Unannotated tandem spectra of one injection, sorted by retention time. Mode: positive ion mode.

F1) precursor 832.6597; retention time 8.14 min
x <- c(832.6571, 774.6345, 773.5120, 649.5125, 184.0732)
relInt <- c(100, 52, 3, 3, 12)

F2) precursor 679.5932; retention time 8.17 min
x <- c(679.5989, 603.5986, 60.0634, 59.0632)
relInt <- c(100, 4, 2, 40)

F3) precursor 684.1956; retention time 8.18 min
x <- c(684.1995, 651.1331, 489.0506, 429.0888, 400.9854, 359.0289, 355.0701, 341.0178, 299.0659, 295.1008, 281.0510, 266.9970, 221.0849, 207.0361, 147.0645)
relInt <- c(100, 1, 1, 23, 3, 4, 12, 13, 1, 1, 3, 2, 4, 1, 1)

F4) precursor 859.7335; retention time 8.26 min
x <- c(859.7315, 801.6802, 184.0730)
relInt <- c(12, 100, 14)

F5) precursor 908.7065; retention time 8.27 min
x <- c(908.7198, 850.6636, 823.6552, 184.0716)
relInt <- c(16, 100, 4, 10)

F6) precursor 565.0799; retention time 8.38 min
x <- c(565.0801, 371.0534, 353.0432, 329.0051, 310.9980, 195.0362)
relInt <- c(15, 100, 4, 14, 6, 25)

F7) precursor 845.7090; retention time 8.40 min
x <- c(787.6631, 787.6036, 786.6096, 184.0721)
relInt <- c(56, 100, 5, 22)

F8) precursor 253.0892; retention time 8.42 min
x <- c(253.0885, 195.0358, 134.9786, 116.9682, 59.0629)
relInt <- c(12, 100, 5, 59, 41)

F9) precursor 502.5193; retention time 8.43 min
x <- c(502.5232, 485.5049, 303.2951, 289.2713, 107.0720, 100.1136, 89.0613)
relInt <- c(100, 27, 17, 12, 29, 3, 6)

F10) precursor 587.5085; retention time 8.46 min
x <- c(587.5141, 550.6274, 195.0376, 59.0710, 59.0643)
relInt <- c(26, 100, 5, 7, 17)

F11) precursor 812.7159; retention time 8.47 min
x <- c(794.6835, 650.6373, 632.6316, 616.6277, 614.6193, 264.2678, 184.0723)
relInt <- c(100, 5, 45, 5, 13, 19, 11)

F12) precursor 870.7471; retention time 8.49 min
x <- c(870.7443, 852.7258, 812.6855, 812.6143, 810.6526, 794.6799, 676.6317, 632.6215, 184.0748, 59.0624)
relInt <- c(100, 2, 5, 35, 2, 15, 3, 5, 9, 3)

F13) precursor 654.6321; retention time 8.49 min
x <- c(654.6395, 637.3049, 636.6217, 618.6237, 618.6041, 581.2212, 549.4833, 521.4500, 493.4236, 409.3365, 383.3129, 381.3045, 355.3032, 355.2869, 355.2766, 354.3633, 339.2928, 318.3049, 300.2867, 282.2738, 265.2480, 264.2615)
relInt <- c(100, 6, 49, 6, 6, 2, 10, 10, 2, 7, 6, 9, 3, 2, 4, 4, 5, 2, 3, 3, 5, 3)

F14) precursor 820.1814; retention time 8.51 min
x <- c(817.4831, 816.7017, 816.6737, 815.6915, 802.6787, 802.6646, 801.6815, 801.6580, 779.6102, 778.6002, 765.5862, 764.5741, 761.5994, 761.5655, 654.6141, 570.1180, 505.0879, 431.0883, 186.0776, 185.0776, 184.0744, 125.0005)
relInt <- c(7, 46, 19, 43, 33, 8, 49, 12, 7, 21, 6, 7, 24, 10, 6, 5, 4, 4, 20, 34, 100, 8)

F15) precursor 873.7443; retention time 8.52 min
x <- c(873.7488, 815.6988, 184.0734)
relInt <- c(14, 100, 16)

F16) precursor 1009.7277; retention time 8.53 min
x <- c(1009.7268, 815.6965, 184.0736)
relInt <- c(22, 100, 11)

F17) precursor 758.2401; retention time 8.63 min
x <- c(503.1064, 429.0880, 415.0365, 359.0280, 355.0698, 341.0174, 326.9645, 299.0612, 295.1027, 281.0510, 266.9974, 225.0389, 221.0845, 207.0331, 184.0732, 149.0443, 147.0645)
relInt <- c(94, 69, 45, 13, 41, 53, 9, 27, 5, 100, 6, 5, 23, 7, 56, 6, 8)

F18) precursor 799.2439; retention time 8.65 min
x <- c(799.2448, 782.5412, 781.5520, 781.0760, 780.5372, 760.6055, 760.5590, 759.5838, 605.0818, 605.0569, 587.0543, 411.0458, 217.0181, 184.0735, 59.0639)
relInt <- c(100, 3, 1, 2, 2, 1, 1, 1, 2, 3, 3, 20, 9, 5, 8)

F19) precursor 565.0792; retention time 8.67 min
x <- c(565.0769, 371.0515, 353.0482, 329.0072, 310.9913, 195.0354)
relInt <- c(9, 100, 4, 14, 7, 21)

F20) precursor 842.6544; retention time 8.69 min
x <- c(840.0016, 837.6873, 824.7172, 784.6032, 784.5775, 784.5298, 630.6213, 195.0360, 185.0772, 184.0728, 116.9680)
relInt <- c(12, 5, 9, 5, 25, 6, 15, 100, 11, 68, 8)

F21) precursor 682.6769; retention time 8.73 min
x <- c(682.6793, 665.4556, 637.6317, 619.6187, 609.3964, 601.6095, 265.2690, 264.2657, 59.0626)
relInt <- c(100, 11, 27, 73, 5, 3, 9, 14, 9)

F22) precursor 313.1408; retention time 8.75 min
x <- c(313.1400, 149.0258, 91.0546, 59.0642)
relInt <- c(39, 86, 100, 6)

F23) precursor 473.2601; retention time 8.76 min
x <- c(473.2603, 328.9407, 279.1036, 237.0832, 195.0356, 59.0629)
relInt <- c(81, 5, 18, 45, 100, 14)

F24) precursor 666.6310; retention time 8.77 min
x <- c(666.6308, 658.6061, 649.3251, 648.6277, 631.5544, 630.6184, 618.6273, 367.3258, 339.2863, 282.2775, 264.2674, 252.2648)
relInt <- c(33, 17, 11, 100, 12, 37, 5, 4, 7, 5, 28, 6)

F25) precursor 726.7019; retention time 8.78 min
x <- c(726.7006, 709.6404, 709.6058, 709.5838, 709.5043, 709.3746, 708.6174, 691.5635, 685.4293, 668.6548, 668.6178, 667.4682, 650.6364, 579.5441, 543.4933, 523.4662, 371.3576, 369.3577, 310.2993, 195.0380, 165.0913, 59.0629)
relInt <- c(100, 6, 3, 4, 6, 3, 2, 3, 10, 8, 6, 2, 6, 3, 5, 2, 3, 10, 2, 2, 4, 8)

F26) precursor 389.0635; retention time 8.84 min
x <- c(389.0658, 371.0536, 195.0357, 116.9680)
relInt <- c(7, 23, 100, 23)

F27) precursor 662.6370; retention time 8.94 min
x <- c(662.6367, 644.6287, 626.6137, 262.2519)
relInt <- c(61, 100, 12, 24)

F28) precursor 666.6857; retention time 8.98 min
x <- c(666.6779, 648.6591, 648.6364, 631.5177, 630.6430, 608.6325, 607.5818, 607.5555, 393.3365, 369.3604, 369.3493, 311.2909, 278.2867, 265.2756, 59.0635)
relInt <- c(100, 13, 6, 1, 1, 1, 2, 5, 1, 1, 5, 2, 1, 2, 11)

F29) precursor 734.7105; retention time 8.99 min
x <- c(699.4223, 676.6388, 635.6316, 627.2629, 601.5096, 573.4844, 551.5126, 463.3674, 437.3622, 385.0162, 369.3469, 186.0877, 184.0739, 59.0635)
relInt <- c(15, 7, 6, 31, 10, 16, 10, 9, 27, 8, 11, 6, 100, 47)

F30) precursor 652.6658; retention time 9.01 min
x <- c(634.6397, 616.6290, 266.2750, 265.2715, 264.2693)
relInt <- c(100, 10, 7, 18, 13)

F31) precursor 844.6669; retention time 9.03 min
x <- c(844.6724, 786.5989, 632.6292, 195.0360, 184.0731, 116.9679)
relInt <- c(100, 13, 4, 65, 9, 3)

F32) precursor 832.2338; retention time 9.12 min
x <- c(832.2402, 649.5145, 600.5193, 600.4934, 577.1296, 503.1133, 503.0912, 489.0498, 429.0847, 415.0362, 355.0712, 341.0175, 299.0619, 295.1038, 281.0518, 221.0849, 185.0752, 184.0721)
relInt <- c(100, 2, 2, 1, 3, 3, 2, 1, 5, 2, 22, 2, 2, 2, 6, 4, 2, 12)

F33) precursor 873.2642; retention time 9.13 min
x <- c(873.2664, 837.6642, 815.7203, 815.6995, 814.7145, 679.3720, 575.4743, 253.0932, 195.0387, 184.0732, 59.0649)
relInt <- c(100, 4, 3, 12, 5, 10, 5, 2, 10, 23, 7)

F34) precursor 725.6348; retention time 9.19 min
x <- c(725.6334, 666.4865, 666.4573, 542.4945, 370.3490, 59.0629)
relInt <- c(100, 7, 4, 9, 2, 16)

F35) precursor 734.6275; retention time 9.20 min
x <- c(734.6335, 716.6322, 676.6484, 627.2557, 575.4949, 549.4848, 547.4658, 519.4348, 491.4023, 463.3644, 461.3656, 437.3855, 437.3644, 389.0703, 374.9888, 369.3546, 277.2145, 184.0733, 59.0695, 59.0626)
relInt <- c(100, 5, 7, 11, 61, 3, 6, 6, 2, 10, 27, 5, 6, 3, 3, 22, 3, 38, 4, 5)

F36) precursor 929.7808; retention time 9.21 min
x <- c(929.7747, 902.4865, 902.4619, 894.6679, 894.6263, 871.7044, 871.6718, 870.6415, 869.6500, 864.5808, 844.5870, 844.4211, 832.5247, 746.6382, 735.5707, 735.4614, 630.4680, 577.5103, 184.0787, 59.0636)
relInt <- c(100, 1, 3, 1, 1, 3, 1, 12, 4, 3, 2, 2, 1, 5, 8, 1, 1, 1, 1, 3)

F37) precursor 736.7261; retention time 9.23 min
x <- c(736.7279, 719.5991, 719.5748, 719.5562, 719.5104, 718.5975, 701.5735, 671.3735, 660.6799, 493.4230, 465.3936, 449.2869, 431.2823, 370.3525, 369.3469, 367.2199, 349.2134, 278.2794, 194.9914, 184.0692, 179.0042, 59.0622)
relInt <- c(100, 11, 13, 7, 4, 4, 22, 6, 6, 11, 14, 12, 5, 4, 5, 6, 3, 3, 3, 3, 7, 5)

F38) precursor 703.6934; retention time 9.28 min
x <- c(703.6940, 685.5576, 662.3867, 640.6257, 615.4669, 509.2904, 360.3525, 184.0736)
relInt <- c(100, 1, 1, 10, 1, 1, 4, 6)

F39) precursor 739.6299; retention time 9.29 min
x <- c(739.6288, 722.5971, 681.6142, 680.6428, 680.6124, 680.5862, 465.3889, 59.0634)
relInt <- c(100, 3, 14, 5, 23, 3, 5, 3)

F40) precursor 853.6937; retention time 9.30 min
x <- c(196.0392, 195.0362, 116.9684)
relInt <- c(13, 100, 4)

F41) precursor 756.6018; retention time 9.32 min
x <- c(756.6022, 696.5842, 416.3083, 355.2525, 337.2429, 184.0744, 100.1136)
relInt <- c(100, 31, 2, 7, 13, 5, 1)

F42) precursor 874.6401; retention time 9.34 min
x <- c(874.6434, 680.6174, 217.0181)
relInt <- c(100, 81, 39)

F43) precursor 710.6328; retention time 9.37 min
x <- c(710.6333, 692.6839, 675.6317, 675.6105, 675.4501, 669.2646, 669.2314, 647.5764, 605.5458, 577.5169, 551.5015, 549.4875, 523.4713, 521.4635, 465.3918, 437.3635, 413.3718, 411.3468, 409.3308, 369.3512, 368.3801, 367.3346)
relInt <- c(100, 3, 1, 1, 1, 2, 11, 3, 10, 7, 14, 2, 5, 2, 1, 14, 2, 18, 8, 23, 1, 2)

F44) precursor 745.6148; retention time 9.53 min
x <- c(745.6130, 728.6823, 184.0729, 59.0634)
relInt <- c(100, 1, 14, 5)

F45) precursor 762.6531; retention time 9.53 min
x <- c(762.6607, 745.6550, 744.7219, 603.5389, 577.5175, 575.5145, 575.4954, 551.4786, 549.4852, 547.4554, 521.4576, 519.4513, 517.4311, 491.4087, 489.4049, 489.3872, 465.3952, 463.3829, 369.3554, 186.0812, 185.0731, 184.0728)
relInt <- c(100, 2, 7, 16, 10, 12, 27, 3, 7, 3, 4, 4, 5, 12, 4, 10, 11, 17, 5, 2, 4, 26)

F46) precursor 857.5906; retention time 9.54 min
x <- c(857.6002, 840.6859, 822.6020, 792.5433, 774.5422, 762.5157, 758.5649, 626.5393, 237.0780, 195.0368, 185.0771, 184.0742, 59.0649)
relInt <- c(100, 8, 16, 4, 3, 17, 9, 3, 3, 57, 11, 34, 5)

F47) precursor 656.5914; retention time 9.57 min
x <- c(656.5881, 639.5688, 639.4321, 591.3777, 369.3524, 243.2127)
relInt <- c(14, 11, 5, 8, 100, 4)

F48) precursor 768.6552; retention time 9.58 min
x <- c(768.6593, 766.1552, 751.6553, 751.6205, 750.7264, 627.5478, 579.5276, 537.4872, 523.4713, 465.3779, 397.3086, 339.2989, 301.2898, 273.2591, 219.1407, 217.1925, 205.1245, 191.1096, 184.0727, 151.0751, 125.0021, 123.1187)
relInt <- c(100, 6, 15, 12, 40, 13, 7, 5, 5, 5, 4, 5, 5, 5, 8, 6, 11, 6, 43, 21, 6, 6)

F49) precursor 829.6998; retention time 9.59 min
x <- c(829.7007, 827.0447, 811.7518, 771.6026, 770.4891, 770.4655, 627.5301, 547.5288, 546.5212, 530.4009, 523.5165, 508.4224, 195.0355, 184.0737, 59.0648)
relInt <- c(100, 1, 1, 1, 2, 2, 1, 1, 1, 1, 1, 1, 1, 11, 3)

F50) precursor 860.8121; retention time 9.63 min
x <- c(860.8151, 843.6788, 802.6942, 801.5451, 601.5186, 589.4765, 575.5063, 573.4835, 551.5014, 549.4645, 548.4778, 547.4700, 196.0411, 195.0383, 184.0709)
relInt <- c(100, 13, 5, 7, 97, 10, 16, 75, 6, 8, 5, 9, 4, 26, 6)

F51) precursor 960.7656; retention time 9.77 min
x <- c(960.7635, 943.7367, 925.7440, 902.6887, 900.6880, 651.5377, 649.5134, 647.5126, 625.5184, 615.4956, 601.5177, 339.2879)
relInt <- c(100, 12, 3, 2, 2, 2, 40, 5, 3, 4, 3, 2)

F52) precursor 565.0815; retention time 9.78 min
x <- c(371.0551, 329.0045, 310.9998, 268.9512, 195.0365)
relInt <- c(100, 17, 6, 5, 22)

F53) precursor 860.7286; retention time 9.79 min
x <- c(860.7261, 843.7057, 587.4653, 577.5173, 575.5023, 573.4883, 551.5010, 549.4843, 547.4682)
relInt <- c(100, 11, 4, 7, 7, 7, 18, 55, 4)

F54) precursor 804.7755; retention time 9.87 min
x <- c(804.7717, 786.7653, 621.4879, 603.5320, 589.5136, 575.5027, 561.4895, 559.4679, 550.5613, 547.4708, 545.4597, 540.5327, 535.4708, 533.4562, 531.4384, 522.5240, 519.4412, 507.4388, 505.4266, 504.5109, 284.2915, 184.0751)
relInt <- c(100, 19, 7, 36, 6, 42, 9, 4, 4, 14, 4, 10, 5, 21, 13, 39, 4, 16, 16, 4, 3, 3)

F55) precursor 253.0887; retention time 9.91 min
x <- c(253.0911, 195.0368, 134.9794, 116.9690, 59.0639)
relInt <- c(13, 100, 5, 73, 42)

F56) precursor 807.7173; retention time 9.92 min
x <- c(807.7126, 789.8073, 789.7566, 772.7483, 772.6463, 748.5629, 748.5009, 748.4788, 624.5983, 624.5582, 605.5406, 577.5062, 551.5372, 549.4792, 536.4631, 523.5256, 507.4409, 185.0759, 184.0733, 59.0645)
relInt <- c(100, 4, 4, 1, 1, 6, 3, 2, 1, 7, 1, 3, 1, 2, 5, 2, 3, 7, 24, 6)

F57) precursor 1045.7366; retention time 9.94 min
x <- c(1045.7288, 647.4934, 623.4842, 195.0364, 116.9681)
relInt <- c(100, 5, 6, 99, 6)

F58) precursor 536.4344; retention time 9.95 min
x <- c(536.4376, 519.1577, 503.1032, 444.3766, 359.2794, 351.3042, 341.0140, 333.2596, 281.2161, 281.0483, 267.2104, 265.0230, 243.2142, 241.1948, 211.1514, 209.1365, 185.1322, 183.1140, 177.1669, 171.1177, 169.1035, 133.1045)
relInt <- c(100, 7, 8, 36, 3, 5, 4, 3, 3, 13, 3, 4, 4, 7, 5, 4, 3, 3, 4, 4, 5, 3)

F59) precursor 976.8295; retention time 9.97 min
x <- c(976.8273, 932.5798, 894.7430, 782.5666, 649.4965, 647.4972, 645.4915, 623.5144, 623.4883, 621.4915, 599.5242, 599.5013, 598.4665, 337.2727, 184.0737, 100.1119)
relInt <- c(100, 2, 2, 46, 5, 16, 2, 4, 7, 2, 3, 19, 2, 4, 8, 8)

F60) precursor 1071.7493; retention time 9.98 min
x <- c(1071.7535, 195.0360, 116.9689)
relInt <- c(100, 94, 4)

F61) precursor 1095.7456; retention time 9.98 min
x <- c(1095.7510, 949.7251, 901.7211, 900.7006, 849.7158, 195.0361, 116.9671)
relInt <- c(100, 4, 46, 11, 4, 88, 5)

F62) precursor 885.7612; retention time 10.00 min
x <- c(885.7585, 882.9011, 868.7035, 59.0638)
relInt <- c(100, 1, 1, 11)

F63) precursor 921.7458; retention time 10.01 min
x <- c(918.7923, 904.7417, 886.7357, 650.5184, 649.5138, 648.5026, 626.5181, 625.5169, 624.5052, 623.5025, 602.5215, 601.5134, 600.5043, 599.5006, 598.4930, 574.4877, 573.4868, 338.2773, 337.2753, 287.2373, 59.0637)
relInt <- c(5, 71, 5, 14, 6, 6, 10, 5, 67, 31, 8, 4, 100, 58, 5, 17, 10, 5, 9, 5, 25)

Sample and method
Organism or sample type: Homo sapiens
Method: positive mode
Material: serum
Clinical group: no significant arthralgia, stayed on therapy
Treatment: aromatase inhibitor therapy
Time: 3 months
Title: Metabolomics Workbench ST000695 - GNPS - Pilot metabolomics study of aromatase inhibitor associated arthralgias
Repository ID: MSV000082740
